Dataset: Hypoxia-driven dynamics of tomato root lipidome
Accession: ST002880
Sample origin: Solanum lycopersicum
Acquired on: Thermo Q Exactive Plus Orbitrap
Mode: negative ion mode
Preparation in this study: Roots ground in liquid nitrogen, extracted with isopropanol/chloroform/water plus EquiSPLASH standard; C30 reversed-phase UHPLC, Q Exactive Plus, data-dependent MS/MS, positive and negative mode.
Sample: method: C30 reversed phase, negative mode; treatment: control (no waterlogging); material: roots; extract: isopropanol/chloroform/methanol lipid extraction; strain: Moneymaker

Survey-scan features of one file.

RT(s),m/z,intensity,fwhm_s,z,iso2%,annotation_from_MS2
1333,116.9271,9.6e6,10,1,5,
1333,132.9222,5.7e6,18,-,-,
1333,212.9103,2.9e6,18,-,-,
1333,116.9196,2.0e6,19,-,-,
1333,145.9225,1.4e6,18,1,2,
1333,117.9350,1.2e6,18,-,-,
1333,258.9008,1.2e6,15,-,-,
1333,133.9223,6.6e5,7,1,-,
1335,100.9322,3.6e6,18,-,-,
1336,724.6466,5.4e5,6,1,15,
1337,149.9358,5.7e5,46,-,-,
1343,857.6512,3.2e6,8,1,18,
1350,827.6368,2.4e6,10,-,-,
1352,826.6334,4.7e6,9,-,-,PE 42:2; C47H90NO8P [M-H]-
1352,828.6401,6.8e5,10,1,-,
1352,831.6360,1.0e6,8,1,16,
1364,724.6465,1.1e6,8,1,12,C44H86NO6-
1366,159.9746,1.8e6,27,1,1,
1371,115.9193,1.8e7,25,1,7,
1371,158.9744,1.6e7,27,1,-,
1371,116.9271,1.0e7,16,1,5,
1371,132.9222,6.0e6,25,-,-,
1371,116.9196,2.1e6,25,-,-,
1371,145.9225,1.6e6,23,1,9,
1371,117.9350,1.4e6,23,-,-,
1371,258.9008,1.3e6,23,-,-,
1371,113.9249,8.6e5,23,-,-,
1371,156.9800,7.9e5,27,-,-,
1371,133.9223,6.7e5,23,-,-,
1372,144.9223,1.4e7,23,1,2,
1372,100.9322,4.0e6,17,-,-,
1372,212.9103,3.0e6,25,-,-,
1372,142.9278,6.8e5,23,-,-,
1372,134.8934,6.7e5,23,-,-,
1375,100.9322,3.6e6,7,-,-,
1375,149.9358,6.0e5,39,-,-,
1380,226.9781,1.1e6,26,1,1,
1385,871.6672,1.2e6,8,1,-,
1390,857.6515,1.6e6,8,1,18,
1390,845.6516,7.1e5,10,-,-,
1396,116.9271,3.7e6,5,-,-,
1400,115.9193,1.2e7,6,1,7,
1402,158.9745,1.4e7,30,1,3,
1402,132.9223,4.6e6,28,1,2,
1402,100.9322,3.1e6,16,-,-,
1402,159.9747,1.6e6,29,-,-,
1402,116.9196,1.5e6,28,1,27,
1402,113.9249,6.8e5,28,-,-,
1403,144.9223,1.0e7,13,1,1,
1403,116.9272,7.6e6,27,-,-,
1403,212.9104,2.6e6,14,-,-,
1403,145.9225,1.1e6,14,1,-,
1403,258.9009,1.1e6,12,-,-,
1403,142.9279,5.4e5,12,-,-,
1404,112.9842,4.2e7,13,1,-,
1404,117.0180,1.1e6,5,-,-,
1404,117.9350,1.1e6,12,-,-,
1404,131.0338,7.9e5,5,-,-,
1404,145.9301,6.9e5,5,-,-,
1404,134.8934,5.4e5,13,-,-,
1412,840.6494,1.6e6,8,1,16,PE 43:2; C48H92NO8P [M-H]-
1419,149.9358,6.1e5,32,1,-,
1421,100.9322,2.7e6,11,-,-,
1421,117.9350,9.2e5,16,-,-,
1421,156.9801,7.1e5,30,-,-,
1422,226.9782,1.1e6,10,1,-,
1430,859.6674,2.6e6,8,1,18,
1439,100.9322,2.5e6,7,-,-,
1440,226.9782,1.4e6,22,1,-,
1440,149.9358,6.1e5,6,-,-,
1442,113.9249,5.9e5,8,-,-,
1447,212.9104,3.3e6,22,-,-,
1447,159.9746,1.6e6,27,-,-,
1447,117.9350,1.1e6,25,-,-,
1447,156.9800,6.6e5,27,-,-,
1447,149.9358,6.2e5,15,1,-,
1447,133.9224,5.6e5,21,-,-,
1448,144.9223,1.0e7,23,1,-,
1448,100.9322,3.1e6,18,-,-,
1448,258.9009,1.2e6,21,-,-,
1448,113.9249,6.9e5,14,-,-,
1449,115.9194,1.4e7,24,1,7,
1449,158.9745,1.3e7,27,1,3,
1449,132.9222,4.5e6,25,-,-,
1449,116.9196,1.5e6,24,-,-,
1449,145.9225,1.2e6,22,-,-,
1449,134.8935,6.2e5,13,-,-,
1450,116.9272,8.2e6,25,-,-,
1454,113.9876,6.5e5,22,-,-,
1461,885.6832,6.1e5,8,1,19,
1464,873.6831,6.7e5,7,1,19,
1464,854.6650,1.8e6,7,1,17,
1468,665.5884,9.9e5,9,1,14,
1471,149.9358,6.2e5,18,-,-,
1473,100.9322,2.7e6,12,-,-,
1473,116.9196,1.3e6,35,-,-,
1473,134.8935,6.8e5,11,-,-,
1476,117.9350,8.4e5,13,-,-,
1476,226.9782,1.6e6,31,1,-,
1476,113.9876,6.1e5,24,-,-,
1476,149.9358,5.9e5,6,-,-,
1479,134.8935,7.6e5,19,-,-,
1484,115.9194,1.1e7,35,1,7,
1484,116.9272,6.7e6,131,-,-,
1484,258.9008,1.2e6,32,-,-,
1484,149.9358,6.1e5,21,1,-,
1485,132.9223,3.7e6,36,-,-,
1485,117.9350,8.8e5,22,-,-,
1488,144.9223,7.8e6,34,1,-,
1488,145.9225,9.1e5,34,-,-,
1489,100.9322,2.4e6,16,-,-,
1496,100.9322,2.0e6,7,-,-,
1497,212.9104,2.9e6,32,-,-,
1501,134.8935,7.6e5,8,-,-,
1506,134.8935,9.8e5,15,-,-,
1506,113.9876,5.4e5,13,-,-,
1511,149.9358,5.7e5,30,-,-,
1515,100.9322,1.7e6,19,-,-,
1516,117.9350,6.8e5,17,-,-,
1520,641.5883,3.9e6,6,1,12,
1521,112.9842,3.0e7,101,1,-,
1521,100.9322,2.0e6,4,-,-,
1524,117.9350,8.2e5,7,-,-,
1524,113.9876,6.4e5,11,-,-,
1530,258.9009,1.2e6,26,-,-,
1530,226.9782,2.2e6,23,1,1,
1530,248.9604,5.8e5,9,1,-,
1531,212.9104,3.1e6,26,-,-,
1532,100.9322,1.9e6,13,-,-,
1532,117.9350,7.9e5,39,-,-,
1532,134.8935,8.0e5,9,-,-,
1540,655.6041,1.2e6,5,1,12,
1546,113.9876,6.9e5,26,-,-,
1547,100.9322,1.9e6,55,-,-,
1549,258.9009,1.1e6,49,-,-,
1549,134.8935,8.9e5,9,-,-,
1551,134.8936,8.4e5,6,-,-,
1553,149.9358,5.9e5,33,1,-,
1555,197.9626,5.9e5,11,-,-,
1559,248.9604,1.5e6,12,1,1,
1559,294.9505,5.6e5,10,1,-,
1565,113.9876,6.5e5,25,-,-,
1566,134.8935,1.0e6,12,-,-,
1568,117.9350,6.5e5,15,-,-,
1576,669.6199,7.3e5,6,1,14,
1579,134.8935,1.0e6,15,-,-,
1585,117.9350,6.7e5,18,-,-,
1593,248.9604,2.7e6,12,1,-,
1593,197.9626,9.5e5,11,-,-,
1593,271.0162,8.4e5,12,1,-,
1598,941.7457,1.0e6,7,1,22,
1603,113.9876,6.3e5,11,-,-,
1604,134.8935,1.0e6,13,-,-,
1608,197.9626,6.6e5,8,-,-,
1612,113.9876,6.4e5,4,-,-,
1617,134.8935,8.8e5,19,-,-,
1620,697.6510,1.1e6,4,1,14,
1620,113.9876,6.8e5,29,-,-,
1622,955.7614,5.4e5,8,1,22,
1623,248.9604,4.5e6,10,1,1,
1623,197.9626,1.1e6,9,-,-,
1629,943.7615,5.6e5,5,1,23,
1633,115.9194,5.3e6,11,-,-,
1633,134.8936,7.7e5,10,-,-,
1637,271.0162,1.1e6,29,1,-,
1638,280.8984,5.7e5,22,1,4,
1638,294.9505,7.1e5,23,1,-,
1643,969.7770,1.2e6,5,1,22,
1647,134.8935,7.6e5,5,-,-,
1651,134.8934,8.4e5,19,-,-,
1655,969.7771,6.1e5,6,1,22,
1658,725.6824,6.0e5,5,1,14,
1659,113.9876,6.5e5,38,-,-,
1670,116.9197,5.6e5,10,-,-,
1675,117.9350,6.5e5,171,-,-,
1677,115.9193,6.3e6,162,-,-,
1677,145.9225,5.7e5,153,1,-,
1696,294.9503,1.2e6,51,1,3,
1696,280.8983,8.7e5,81,-,-,
1698,212.9104,4.3e6,151,-,-,
1698,100.9322,1.6e6,129,-,-,
1712,134.8934,9.9e5,74,-,-,
1722,248.9603,5.6e6,141,-,-,
1730,197.9625,1.8e6,78,1,-,
1774,134.8934,1.1e6,45,-,-,
1786,134.8934,1.1e6,10,-,-,
1795,134.8934,9.9e5,29,-,-,
1820,212.8491,8.0e5,177,-,-,
1824,134.8934,7.1e5,26,-,-,
1828,209.8493,5.6e5,166,-,-,
1830,210.8484,5.8e5,151,-,-,
1834,271.0161,1.7e6,653,1,-,
1838,195.8102,8.8e5,96,-,-,
1842,197.8073,1.1e6,97,-,-,
1842,199.8044,5.4e5,100,-,-,
1847,134.8934,6.9e5,12,-,-,
1856,226.9781,4.9e6,655,1,-,
1872,134.8934,5.8e5,13,-,-,
1883,113.9875,7.3e5,210,-,-,
1903,134.8934,6.5e5,28,-,-,
